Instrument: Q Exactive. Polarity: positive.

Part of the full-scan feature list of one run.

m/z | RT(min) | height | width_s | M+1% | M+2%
176.107 | 4.38 | 3.6e5 | 18 | - | -
411.113 | 4.38 | 3.4e5 | 65 | - | -
706.537 | 4.38 | 3.3e5 | 45 | 44 | -
785.587 | 4.38 | 3.2e5 | 40 | - | -
614.194 | 4.38 | 3.2e5 | 19 | - | -
140.080 | 4.38 | 2.8e5 | 24 | - | -
618.185 | 4.38 | 2.7e5 | 18 | - | -
832.584 | 4.38 | 2.7e5 | 39 | - | -
84.508 | 4.38 | 2.2e5 | 19 | - | -
166.080 | 4.38 | 2.0e5 | 22 | - | -
118.065 | 4.38 | 2.0e5 | 19 | - | -
511.158 | 4.38 | 2.0e5 | 49 | - | -
744.553 | 4.38 | 1.9e5 | 40 | - | -
780.552 | 4.38 | 1.8e5 | 22 | - | -
735.571 | 4.38 | 1.8e5 | 39 | - | -
769.592 | 4.38 | 1.6e5 | 56 | - | -
627.212 | 4.38 | 1.6e5 | 22 | - | -
838.629 | 4.38 | 1.6e5 | 37 | 56 | -
583.187 | 4.38 | 1.6e5 | 21 | - | -
166.079 | 4.38 | 1.4e5 | 12 | - | -
645.222 | 4.38 | 1.3e5 | 16 | - | -
171.103 | 4.38 | 1.3e5 | 24 | - | -
756.552 | 4.38 | 1.2e5 | 52 | - | -
766.572 | 4.38 | 1.2e5 | 59 | - | -
87.399 | 4.38 | 1.1e5 | 25 | - | -
858.598 | 4.38 | 1.1e5 | 25 | - | -
229.155 | 4.38 | 1.0e5 | 24 | - | -
190.086 | 4.38 | 1.0e5 | 21 | - | -
854.568 | 4.38 | 9.9e4 | 18 | - | -
375.072 | 4.38 | 9.5e4 | 86 | - | -
617.186 | 4.38 | 9.4e4 | 12 | - | -
270.148 | 4.38 | 9.2e4 | 27 | - | -
704.521 | 4.38 | 9.2e4 | 30 | - | -
87.623 | 4.38 | 9.0e4 | 43 | - | -
460.155 | 4.38 | 7.4e4 | 15 | - | -
627.176 | 4.41 | 3.9e5 | 19 | - | -
111.081 | 4.41 | 3.7e5 | 22 | - | -
718.573 | 4.41 | 3.4e5 | 46 | - | -
636.194 | 4.41 | 3.2e5 | 18 | 27 | -
347.108 | 4.41 | 2.9e5 | 31 | - | -
376.259 | 4.41 | 2.7e5 | 39 | - | -
176.121 | 4.41 | 2.6e5 | 21 | - | -
556.189 | 4.41 | 2.5e5 | 22 | - | -
774.598 | 4.41 | 2.0e5 | 49 | 49 | -
744.589 | 4.41 | 1.9e5 | 45 | - | -
296.114 | 4.41 | 1.9e5 | 28 | - | -
394.289 | 4.41 | 1.6e5 | 28 | - | -
149.060 | 4.41 | 1.4e5 | 16 | - | -
368.099 | 4.41 | 1.4e5 | 45 | - | -
278.087 | 4.41 | 1.3e5 | 56 | - | -
129.109 | 4.41 | 1.1e5 | 12 | - | -
773.623 | 4.41 | 1.1e5 | 53 | - | -
555.193 | 4.41 | 9.7e4 | 12 | - | -
569.174 | 4.41 | 9.2e4 | 13 | - | -
84.620 | 4.41 | 9.1e4 | 42 | - | -
815.695 | 4.41 | 7.0e4 | 12 | - | -
81.394 | 4.41 | 6.9e4 | 12 | - | -
574.157 | 4.43 | 3.0e5 | 19 | - | -
806.569 | 4.43 | 2.5e5 | 42 | - | -
617.150 | 4.43 | 2.2e5 | 18 | - | -
604.168 | 4.43 | 2.0e5 | 18 | - | -
813.683 | 4.43 | 2.0e5 | 55 | - | -
463.158 | 4.43 | 1.8e5 | 18 | - | -
600.216 | 4.43 | 1.8e5 | 24 | - | -
730.538 | 4.43 | 1.7e5 | 40 | - | -
176.175 | 4.43 | 1.5e5 | 24 | - | -
830.569 | 4.43 | 1.4e5 | 40 | 68 | -
543.185 | 4.43 | 1.4e5 | 28 | - | -
546.163 | 4.43 | 1.3e5 | 18 | - | -
152.108 | 4.43 | 1.3e5 | 21 | - | -
773.586 | 4.43 | 1.1e5 | 36 | - | -
770.564 | 4.43 | 9.7e4 | 51 | - | -
128.108 | 4.43 | 9.6e4 | 16 | - | -
718.537 | 4.43 | 9.3e4 | 33 | - | -
624.166 | 4.43 | 7.2e4 | 12 | - | -
217.140 | 4.46 | 3.8e5 | 21 | - | -
176.106 | 4.46 | 2.9e5 | 22 | - | -
834.600 | 4.46 | 2.5e5 | 49 | - | -
103.054 | 4.46 | 1.4e5 | 22 | - | -
596.185 | 4.46 | 1.4e5 | 24 | - | -
856.582 | 4.46 | 1.3e5 | 36 | - | -
644.205 | 4.46 | 1.2e5 | 22 | - | -
613.196 | 4.46 | 1.0e5 | 9 | - | -
229.199 | 4.46 | 7.1e4 | 57 | - | -
629.176 | 4.48 | 2.3e5 | 19 | - | -
720.587 | 4.48 | 1.3e5 | 62 | - | -
400.065 | 4.48 | 8.6e4 | 33 | - | -
393.083 | 4.48 | 8.0e4 | 27 | - | -
585.204 | 4.51 | 3.3e5 | 24 | - | -
790.621 | 4.51 | 3.1e5 | 45 | - | -
199.117 | 4.51 | 2.2e5 | 22 | - | -
166.094 | 4.51 | 1.7e5 | 15 | - | -
131.049 | 4.51 | 1.6e5 | 22 | - | -
166.081 | 4.51 | 1.6e5 | 13 | - | -
539.199 | 4.51 | 1.5e5 | 19 | - | -
660.237 | 4.51 | 1.5e5 | 30 | - | -
833.588 | 4.51 | 1.5e5 | 37 | - | -
567.193 | 4.51 | 1.4e5 | 27 | - | -
763.596 | 4.51 | 1.4e5 | 56 | - | -
497.032 | 4.51 | 1.3e5 | 45 | - | -
701.558 | 4.51 | 1.1e5 | 48 | - | -
716.558 | 4.51 | 1.1e5 | 15 | - | -
663.099 | 4.51 | 1.0e5 | 27 | - | -
630.189 | 4.51 | 1.0e5 | 19 | - | -
800.615 | 4.51 | 9.6e4 | 22 | - | -
814.687 | 4.51 | 8.8e4 | 74 | - | -
420.201 | 4.51 | 8.5e4 | 21 | - | -
396.113 | 4.51 | 8.1e4 | 22 | - | -
568.189 | 4.53 | 4.6e5 | 22 | - | -
378.083 | 4.53 | 4.1e5 | 37 | - | -
734.567 | 4.53 | 3.9e5 | 51 | - | -
261.072 | 4.53 | 3.4e5 | 39 | - | -
158.090 | 4.53 | 2.7e5 | 22 | - | -
524.371 | 4.53 | 2.0e5 | 36 | - | -
434.312 | 4.53 | 2.0e5 | 24 | - | -
558.165 | 4.53 | 1.9e5 | 24 | - | -
174.107 | 4.53 | 1.8e5 | 24 | - | -
575.177 | 4.53 | 1.6e5 | 22 | - | -
398.151 | 4.53 | 1.4e5 | 19 | - | -
245.113 | 4.53 | 1.2e5 | 33 | - | -
207.113 | 4.53 | 1.2e5 | 19 | - | -
527.201 | 4.53 | 9.6e4 | 45 | - | -
502.084 | 4.53 | 6.5e4 | 15 | - | -
393.159 | 4.56 | 1.2e5 | 40 | - | -
228.123 | 4.56 | 9.8e4 | 84 | - | -
243.183 | 4.56 | 9.5e4 | 16 | - | -
313.176 | 4.56 | 8.5e4 | 78 | - | -
380.099 | 4.56 | 8.3e4 | 31 | - | -
147.055 | 4.56 | 8.1e4 | 57 | - | -
796.583 | 4.56 | 8.1e4 | 22 | - | -
129.143 | 4.56 | 7.4e4 | 12 | - | -
282.118 | 4.58 | 3.2e5 | 67 | - | -
510.213 | 4.58 | 2.0e5 | 25 | - | -
215.066 | 4.58 | 1.1e5 | 75 | - | -
176.071 | 4.61 | 1.6e5 | 34 | - | -
496.340 | 4.61 | 1.1e5 | 30 | - | -
377.087 | 4.61 | 1.1e5 | 37 | - | -
422.022 | 4.61 | 9.7e4 | 15 | - | -
339.151 | 4.61 | 8.9e4 | 27 | - | -
160.043 | 4.63 | 3.0e5 | 48 | - | -
436.108 | 4.63 | 1.7e5 | 25 | - | -
227.183 | 4.63 | 1.1e5 | 39 | - | -
344.117 | 4.63 | 1.0e5 | 49 | - | -
202.180 | 4.63 | 7.8e4 | 151 | - | -
158.045 | 4.63 | 6.9e4 | 19 | - | -
306.081 | 4.66 | 6.9e4 | 13 | - | -
197.092 | 4.68 | 2.2e5 | 61 | - | -
145.030 | 4.68 | 1.5e5 | 54 | - | -
114.091 | 4.68 | 8.5e4 | 61 | - | -
118.050 | 4.68 | 8.3e4 | 84 | - | -
460.087 | 4.68 | 7.2e4 | 22 | - | -
232.101 | 4.68 | 6.8e4 | 10 | - | -
454.061 | 4.68 | 6.1e4 | 10 | - | -
394.097 | 4.68 | 5.8e4 | 12 | - | -
284.060 | 4.68 | 5.7e4 | 13 | - | -
415.065 | 4.70 | 1.8e5 | 84 | - | -
435.182 | 4.70 | 1.2e5 | 24 | - | -
500.142 | 4.70 | 9.8e4 | 40 | - | -
557.150 | 4.70 | 9.3e4 | 24 | - | -
302.243 | 4.70 | 8.7e4 | 24 | - | -
431.110 | 4.70 | 8.0e4 | 19 | - | -
367.134 | 4.70 | 7.2e4 | 16 | - | -
586.141 | 4.70 | 6.9e4 | 19 | - | -
87.399 | 4.70 | 6.5e4 | 12 | - | -
632.183 | 4.70 | 6.2e4 | 34 | - | -
332.134 | 4.70 | 5.3e4 | 12 | - | -
260.076 | 4.73 | 2.7e5 | 37 | - | -
218.102 | 4.73 | 1.3e5 | 64 | - | -
212.165 | 4.73 | 1.1e5 | 52 | - | -
217.071 | 4.73 | 9.8e4 | 36 | - | -
241.082 | 4.73 | 5.9e4 | 15 | - | -
205.051 | 4.75 | 1.5e5 | 43 | - | -
616.151 | 4.75 | 7.4e4 | 10 | - | -
181.084 | 4.75 | 6.8e4 | 18 | - | -
114.055 | 4.75 | 5.5e4 | 9 | - | -
558.145 | 4.78 | 3.6e5 | 27 | 24 | -
430.125 | 4.78 | 2.6e5 | 52 | - | -
183.077 | 4.78 | 2.2e5 | 55 | - | -
242.066 | 4.78 | 1.8e5 | 33 | - | -
290.087 | 4.78 | 1.7e5 | 122 | - | -
376.087 | 4.78 | 1.3e5 | 21 | - | -
103.039 | 4.78 | 1.1e5 | 37 | - | -
139.087 | 4.78 | 8.3e4 | 43 | - | -
233.113 | 4.78 | 8.0e4 | 88 | - | -
227.103 | 4.78 | 6.3e4 | 13 | - | -
353.116 | 4.80 | 2.8e5 | 54 | - | -
540.137 | 4.80 | 2.3e5 | 28 | - | -
455.058 | 4.80 | 2.3e5 | 57 | - | -
348.092 | 4.80 | 1.5e5 | 42 | - | -
425.129 | 4.80 | 1.2e5 | 37 | - | -
171.029 | 4.80 | 1.0e5 | 30 | - | -
306.099 | 4.80 | 1.0e5 | 25 | - | -
245.194 | 4.80 | 9.1e4 | 37 | - | -
85.028 | 4.80 | 6.2e4 | 31 | - | -
240.142 | 4.80 | 5.6e4 | 15 | - | -
231.061 | 4.80 | 5.3e4 | 9 | - | -
74.060 | 4.80 | 5.0e4 | 10 | - | -
310.249 | 4.83 | 2.3e5 | 49 | - | -
343.063 | 4.83 | 1.7e5 | 27 | - | -
248.096 | 4.83 | 1.4e5 | 25 | - | -
252.034 | 4.83 | 1.0e5 | 45 | - | -
529.096 | 4.83 | 1.0e5 | 52 | - | -
207.124 | 4.83 | 9.2e4 | 70 | - | -
471.032 | 4.83 | 9.1e4 | 37 | - | -
244.081 | 4.83 | 8.7e4 | 60 | - | -
252.108 | 4.83 | 8.4e4 | 52 | - | -
258.080 | 4.83 | 8.0e4 | 21 | - | -
279.058 | 4.83 | 7.9e4 | 9 | - | -
518.188 | 4.83 | 7.0e4 | 13 | - | -
457.147 | 4.83 | 6.5e4 | 18 | - | -
217.118 | 4.83 | 5.0e4 | 9 | - | -
432.079 | 4.85 | 4.5e5 | 63 | - | -
229.082 | 4.85 | 2.2e5 | 33 | - | -
248.076 | 4.85 | 1.2e5 | 97 | - | -
415.098 | 4.85 | 1.0e5 | 57 | - | -
506.117 | 4.88 | 6.7e4 | 18 | - | -
449.050 | 4.90 | 2.3e5 | 60 | - | -
251.175 | 4.90 | 7.3e4 | 18 | - | -
123.040 | 4.90 | 6.7e4 | 100 | - | -
296.131 | 4.90 | 5.5e4 | 9 | - | -
465.152 | 4.93 | 1.4e5 | 22 | - | -
441.124 | 4.93 | 1.2e5 | 49 | - | -
514.158 | 4.93 | 1.2e5 | 40 | - | -
304.300 | 4.93 | 1.2e5 | 49 | - | -
169.134 | 4.93 | 1.0e5 | 49 | - | -
120.102 | 4.93 | 8.7e4 | 15 | - | -
530.152 | 4.93 | 7.0e4 | 16 | - | -
230.175 | 4.93 | 6.7e4 | 27 | - | -
125.090 | 4.93 | 6.5e4 | 10 | - | -
75.055 | 4.93 | 5.5e4 | 10 | - | -
156.066 | 4.93 | 5.5e4 | 31 | - | -
250.092 | 4.95 | 4.4e5 | 25 | - | -
202.071 | 4.95 | 4.2e5 | 25 | - | -
232.081 | 4.95 | 3.9e5 | 30 | - | -
173.100 | 4.95 | 2.7e5 | 19 | - | -
214.071 | 4.95 | 2.6e5 | 33 | - | -
173.098 | 4.95 | 2.1e5 | 18 | - | -
429.081 | 4.95 | 1.7e5 | 28 | - | -
173.152 | 4.95 | 1.2e5 | 13 | - | -
199.089 | 4.95 | 8.5e4 | 13 | - | -
108.068 | 4.95 | 6.6e4 | 10 | - | -
254.087 | 4.95 | 5.4e4 | 28 | - | -
196.126 | 4.95 | 5.2e4 | 18 | - | -
137.071 | 4.98 | 3.4e5 | 22 | - | -
302.098 | 4.98 | 2.2e5 | 39 | - | -
539.199 | 4.98 | 1.3e5 | 28 | - | -
208.064 | 4.98 | 1.2e5 | 67 | - | -
142.050 | 4.98 | 9.7e4 | 60 | - | -
496.146 | 4.98 | 8.4e4 | 60 | - | -
445.076 | 4.98 | 7.7e4 | 33 | - | -
198.087 | 4.98 | 7.7e4 | 34 | - | -
256.175 | 4.98 | 6.2e4 | 21 | - | -
272.075 | 4.98 | 5.0e4 | 10 | - | -
537.198 | 5.00 | 1.1e5 | 16 | - | -
381.186 | 5.00 | 1.1e5 | 22 | - | -
147.092 | 5.00 | 8.7e4 | 63 | - | -
448.053 | 5.00 | 7.7e4 | 37 | - | -
600.240 | 5.00 | 6.1e4 | 21 | - | -
174.090 | 5.03 | 3.0e5 | 16 | - | -
638.207 | 5.03 | 1.3e5 | 46 | - | -
272.087 | 5.03 | 9.5e4 | 31 | - | -
466.200 | 5.03 | 9.4e4 | 15 | - | -
144.102 | 5.03 | 7.6e4 | 13 | - | -
388.171 | 5.03 | 6.0e4 | 16 | - | -
166.071 | 5.03 | 5.3e4 | 13 | - | -
591.216 | 5.05 | 4.2e5 | 46 | 25 | -
616.225 | 5.05 | 3.9e5 | 25 | - | -
538.194 | 5.05 | 3.8e5 | 19 | - | -
392.118 | 5.05 | 3.0e5 | 91 | - | -
554.189 | 5.05 | 2.4e5 | 19 | - | -
523.182 | 5.05 | 2.3e5 | 25 | - | -
337.160 | 5.05 | 2.1e5 | 27 | - | -
552.173 | 5.05 | 2.0e5 | 46 | - | -
583.203 | 5.05 | 1.9e5 | 43 | - | -
545.212 | 5.05 | 1.8e5 | 21 | - | -
138.122 | 5.05 | 1.3e5 | 24 | - | -
256.263 | 5.05 | 1.2e5 | 24 | - | -
561.206 | 5.05 | 1.2e5 | 21 | - | -
523.206 | 5.05 | 1.1e5 | 39 | - | -
391.171 | 5.05 | 1.1e5 | 22 | - | -
680.299 | 5.05 | 1.0e5 | 19 | - | -
321.081 | 5.05 | 9.9e4 | 25 | - | -
164.144 | 5.05 | 9.1e4 | 90 | - | -
110.024 | 5.05 | 8.3e4 | 57 | - | -
248.170 | 5.05 | 8.1e4 | 126 | - | -
138.092 | 5.05 | 8.0e4 | 90 | - | -
172.061 | 5.05 | 7.6e4 | 52 | - | -
603.214 | 5.05 | 7.5e4 | 42 | - | -
198.149 | 5.05 | 6.8e4 | 27 | - | -
548.210 | 5.08 | 2.8e5 | 22 | - | -
623.242 | 5.08 | 1.9e5 | 35 | - | -
512.178 | 5.08 | 1.6e5 | 25 | - | -
209.092 | 5.08 | 1.4e5 | 27 | - | -
132.097 | 5.08 | 1.3e5 | 16 | - | -
530.199 | 5.08 | 1.1e5 | 25 | - | -
673.282 | 5.08 | 8.7e4 | 18 | - | -
443.060 | 5.08 | 8.0e4 | 61 | - | -
344.177 | 5.08 | 7.3e4 | 36 | - | -
123.092 | 5.08 | 6.4e4 | 30 | - | -
541.193 | 5.10 | 4.6e5 | 24 | - | -
496.183 | 5.10 | 3.1e5 | 51 | 30 | -
609.226 | 5.10 | 2.1e5 | 46 | - | -
421.153 | 5.10 | 1.0e5 | 22 | - | -
139.113 | 5.10 | 9.7e4 | 13 | - | -
230.066 | 5.10 | 8.4e4 | 69 | - | -
173.154 | 5.10 | 7.0e4 | 9 | - | -
243.098 | 5.10 | 6.6e4 | 60 | - | -
415.211 | 5.10 | 6.1e4 | 12 | - | -
206.102 | 5.10 | 6.0e4 | 30 | - | -
454.061 | 5.10 | 5.8e4 | 32 | - | -
223.092 | 5.10 | 5.3e4 | 26 | - | -
137.035 | 5.10 | 5.2e4 | 16 | - | -
169.097 | 5.10 | 4.9e4 | 26 | - | -
577.201 | 5.13 | 1.5e5 | 49 | - | -
559.190 | 5.13 | 1.1e5 | 43 | - | -
590.220 | 5.13 | 1.0e5 | 48 | - | -
168.123 | 5.13 | 9.2e4 | 54 | - | -
615.228 | 5.13 | 8.8e4 | 38 | - | -
569.187 | 5.13 | 6.8e4 | 10 | - | -
310.113 | 5.13 | 5.7e4 | 11 | - | -
426.104 | 5.15 | 3.5e5 | 9 | - | -
602.210 | 5.15 | 3.3e5 | 49 | - | -
570.183 | 5.15 | 2.8e5 | 27 | 29 | -
288.082 | 5.15 | 1.1e5 | 70 | - | -
617.228 | 5.15 | 1.1e5 | 21 | - | -
139.114 | 5.15 | 9.9e4 | 24 | - | -
495.186 | 5.15 | 8.5e4 | 46 | - | -
624.191 | 5.15 | 8.2e4 | 48 | - | -
633.251 | 5.15 | 7.2e4 | 32 | - | -
99.055 | 5.15 | 6.4e4 | 208 | - | -
754.336 | 5.18 | 1.9e5 | 42 | - | -
747.318 | 5.18 | 1.7e5 | 22 | 36 | -
132.106 | 5.18 | 9.3e4 | 27 | - | -
532.199 | 5.18 | 7.3e4 | 43 | - | -
158.081 | 5.18 | 4.1e4 | 23 | - | -
503.200 | 5.20 | 1.6e5 | 48 | - | -
180.146 | 5.20 | 1.2e5 | 55 | - | -
645.224 | 5.20 | 9.7e4 | 48 | - | -
171.048 | 5.20 | 9.2e4 | 52 | - | -
388.203 | 5.20 | 4.5e4 | 13 | - | -
266.087 | 5.23 | 1.1e5 | 69 | - | -
371.315 | 5.23 | 5.8e4 | 54 | - | -
230.113 | 5.25 | 2.6e5 | 23 | - | -
86.060 | 5.25 | 1.6e5 | 46 | - | -
794.604 | 5.25 | 6.9e4 | 15 | - | -
491.061 | 5.25 | 6.9e4 | 52 | - | -
506.116 | 5.25 | 6.3e4 | 23 | - | -
123.100 | 5.25 | 5.9e4 | 29 | - | -
75.055 | 5.25 | 5.5e4 | 26 | - | -
228.232 | 5.25 | 5.5e4 | 11 | - | -
256.093 | 5.28 | 2.5e5 | 45 | - | -
228.048 | 5.28 | 7.2e4 | 35 | - | -
296.097 | 5.28 | 7.0e4 | 42 | - | -
193.144 | 5.28 | 6.3e4 | 15 | - | -
208.154 | 5.30 | 6.2e4 | 27 | - | -
163.072 | 5.30 | 5.8e4 | 15 | - | -
189.059 | 5.33 | 7.6e4 | 52 | - | -
216.098 | 5.33 | 5.4e4 | 23 | - | -
85.028 | 5.33 | 4.7e4 | 11 | - | -
114.055 | 5.33 | 4.4e4 | 27 | - | -
281.134 | 5.35 | 1.7e5 | 61 | - | -
235.092 | 5.38 | 9.5e4 | 72 | - | -
628.210 | 5.38 | 4.9e4 | 8 | - | -
336.109 | 5.40 | 4.1e4 | 14 | - | -
367.134 | 5.43 | 3.4e5 | 6 | - | -
587.222 | 5.43 | 1.6e5 | 8 | - | -
306.129 | 5.43 | 8.8e4 | 46 | - | -
215.139 | 5.43 | 7.5e4 | 8 | - | -
541.216 | 5.43 | 6.0e4 | 15 | - | -
317.097 | 5.43 | 5.9e4 | 18 | - | -
227.139 | 5.43 | 5.8e4 | 38 | - | -
189.114 | 5.43 | 4.4e4 | 6 | - | -
286.139 | 5.45 | 1.7e5 | 54 | - | -
127.062 | 5.45 | 1.5e5 | 20 | - | -
441.139 | 5.45 | 8.8e4 | 46 | - | -
130.086 | 5.45 | 8.2e4 | 64 | - | -
275.123 | 5.45 | 7.9e4 | 66 | - | -
139.125 | 5.45 | 7.7e4 | 14 | - | -
582.183 | 5.45 | 5.1e4 | 14 | - | -
537.166 | 5.45 | 4.7e4 | 18 | - | -
393.290 | 5.48 | 5.4e4 | 26 | - | -
161.092 | 5.48 | 5.2e4 | 14 | - | -
237.196 | 5.50 | 6.6e4 | 91 | - | -
252.086 | 5.50 | 5.6e4 | 15 | - | -
502.202 | 5.50 | 4.9e4 | 13 | - | -
364.087 | 5.50 | 4.7e4 | 14 | - | -
130.061 | 5.53 | 2.6e5 | 54 | - | -
276.119 | 5.53 | 1.8e5 | 36 | - | -
320.108 | 5.53 | 1.5e5 | 31 | - | -
236.064 | 5.53 | 1.3e5 | 33 | - | -
338.134 | 5.53 | 1.1e5 | 27 | - | -
217.107 | 5.53 | 7.6e4 | 58 | - | -
112.051 | 5.53 | 6.8e4 | 15 | - | -
127.073 | 5.55 | 3.1e5 | 18 | - | -
348.162 | 5.55 | 1.9e5 | 31 | - | -
367.085 | 5.55 | 1.4e5 | 13 | - | -
245.095 | 5.55 | 9.1e4 | 40 | - | -
207.061 | 5.55 | 8.1e4 | 25 | - | -
555.208 | 5.55 | 7.0e4 | 16 | - | -
427.167 | 5.58 | 2.8e5 | 52 | - | -
